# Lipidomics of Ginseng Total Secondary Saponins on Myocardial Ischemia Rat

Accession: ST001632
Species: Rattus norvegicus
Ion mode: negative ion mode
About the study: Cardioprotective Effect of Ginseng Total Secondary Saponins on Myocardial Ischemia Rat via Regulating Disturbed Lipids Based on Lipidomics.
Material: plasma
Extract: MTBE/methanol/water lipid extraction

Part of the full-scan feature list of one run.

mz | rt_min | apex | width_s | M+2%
540.204 | 7.99 | 6.5e3 | 10 | -
540.232 | 7.99 | 6.3e3 | 12 | -
540.491 | 7.99 | 5.9e3 | 17 | -
540.033 | 7.99 | 3.9e3 | 13 | -
1085.680 | 8.01 | 1.4e4 | 8 | -
540.381 | 8.01 | 1.3e4 | 10 | -
540.219 | 8.01 | 8.7e3 | 8 | -
1036.749 | 8.01 | 8.5e3 | 8 | -
540.420 | 8.01 | 7.4e3 | 10 | -
1035.399 | 8.01 | 6.0e3 | 5 | -
1035.910 | 8.01 | 5.7e3 | 9 | -
1035.957 | 8.01 | 4.5e3 | 7 | -
540.093 | 8.01 | 2.6e3 | 7 | -
1036.783 | 8.02 | 8.5e3 | 6 | -
610.324 | 8.02 | 7.5e3 | 14 | -
540.588 | 8.02 | 4.1e3 | 11 | -
540.607 | 8.02 | 3.8e3 | 5 | -
540.059 | 8.02 | 3.4e3 | 10 | -
1035.929 | 8.02 | 3.4e3 | 7 | -
540.021 | 8.02 | 3.0e3 | 10 | -
517.840 | 8.04 | 9.4e3 | 9 | -
1035.306 | 8.04 | 3.7e3 | 7 | -
540.104 | 8.04 | 3.4e3 | 11 | -
540.641 | 8.04 | 2.9e3 | 7 | -
540.044 | 8.04 | 2.8e3 | 8 | -
1035.720 | 8.05 | 1.4e4 | 7 | -
1035.539 | 8.05 | 1.1e4 | 6 | -
1035.758 | 8.05 | 9.8e3 | 6 | -
541.353 | 8.05 | 8.4e3 | 8 | -
540.075 | 8.05 | 4.2e3 | 8 | -
1025.635 | 8.07 | 1.4e4 | 9 | -
624.292 | 8.07 | 1.1e4 | 7 | -
724.506 | 8.07 | 1.1e4 | 5 | -
1165.623 | 8.07 | 7.0e3 | 9 | -
720.394 | 8.08 | 1.1e4 | 5 | -
540.110 | 8.08 | 4.3e3 | 9 | -
973.627 | 8.12 | 1.4e4 | 4 | -
676.306 | 8.12 | 9.7e3 | 7 | -
827.562 | 8.13 | 7.1e3 | 21 | -
483.273 | 8.15 | 8.8e3 | 3 | -
640.347 | 8.18 | 8.6e3 | 8 | -
572.284 | 8.18 | 7.4e3 | 7 | -
645.264 | 8.20 | 9.1e3 | 10 | -
567.247 | 8.20 | 7.6e3 | 8 | -
593.250 | 8.20 | 7.3e3 | 8 | -
1019.536 | 8.21 | 6.8e3 | 6 | -
1103.692 | 8.25 | 6.5e3 | 5 | -
625.308 | 8.25 | 2.9e3 | 9 | -
714.477 | 8.26 | 1.1e4 | 16 | -
715.471 | 8.26 | 1.0e4 | 15 | -
1098.626 | 8.26 | 8.5e3 | 6 | -
588.331 | 8.26 | 6.5e3 | 10 | -
974.632 | 8.26 | 2.8e3 | 13 | -
838.592 | 8.26 | 2.6e3 | 13 | -
584.357 | 8.28 | 9.9e3 | 6 | -
616.362 | 8.28 | 8.6e3 | 5 | -
791.491 | 8.28 | 7.4e3 | 17 | -
697.308 | 8.28 | 5.3e3 | 8 | -
651.325 | 8.30 | 7.4e3 | 8 | -
567.367 | 8.30 | 4.6e3 | 11 | -
566.652 | 8.30 | 2.8e3 | 6 | -
566.745 | 8.30 | 1.6e3 | 9 | -
566.783 | 8.30 | 1.5e3 | 5 | -
566.733 | 8.30 | 9.9e2 | 5 | -
702.321 | 8.31 | 1.2e4 | 8 | -
1155.685 | 8.31 | 1.0e4 | 4 | -
612.352 | 8.31 | 8.5e3 | 6 | -
506.325 | 8.31 | 7.0e3 | 4 | -
746.410 | 8.31 | 6.4e3 | 6 | -
1104.689 | 8.31 | 5.5e3 | 7 | -
605.358 | 8.31 | 5.0e3 | 5 | -
618.308 | 8.31 | 4.5e3 | 6 | -
567.386 | 8.31 | 3.3e3 | 8 | -
764.292 | 8.31 | 2.7e3 | 8 | -
566.102 | 8.31 | 2.0e3 | 7 | -
566.113 | 8.31 | 1.7e3 | 7 | -
566.633 | 8.31 | 1.7e3 | 8 | -
566.121 | 8.31 | 1.7e3 | 6 | -
565.964 | 8.31 | 1.6e3 | 5 | -
566.684 | 8.31 | 1.5e3 | 7 | -
566.074 | 8.31 | 1.4e3 | 5 | -
650.308 | 8.33 | 9.2e3 | 7 | -
558.315 | 8.33 | 7.3e3 | 9 | -
820.552 | 8.33 | 5.7e3 | 7 | -
624.305 | 8.33 | 5.6e3 | 7 | -
828.555 | 8.33 | 4.7e3 | 19 | -
1077.669 | 8.33 | 3.5e3 | 4 | -
566.223 | 8.33 | 2.7e3 | 8 | -
566.178 | 8.33 | 2.4e3 | 8 | -
566.674 | 8.33 | 2.2e3 | 4 | -
566.147 | 8.33 | 2.0e3 | 7 | -
566.642 | 8.33 | 2.0e3 | 9 | -
566.094 | 8.33 | 1.8e3 | 5 | -
566.615 | 8.33 | 1.7e3 | 4 | -
567.164 | 8.33 | 1.3e3 | 9 | -
1075.696 | 8.35 | 4.7e3 | 4 | -
566.510 | 8.35 | 1.7e3 | 11 | -
566.139 | 8.35 | 1.7e3 | 5 | -
566.167 | 8.38 | 1.2e3 | 6 | -
592.362 | 8.40 | 1.4e4 | 6 | -
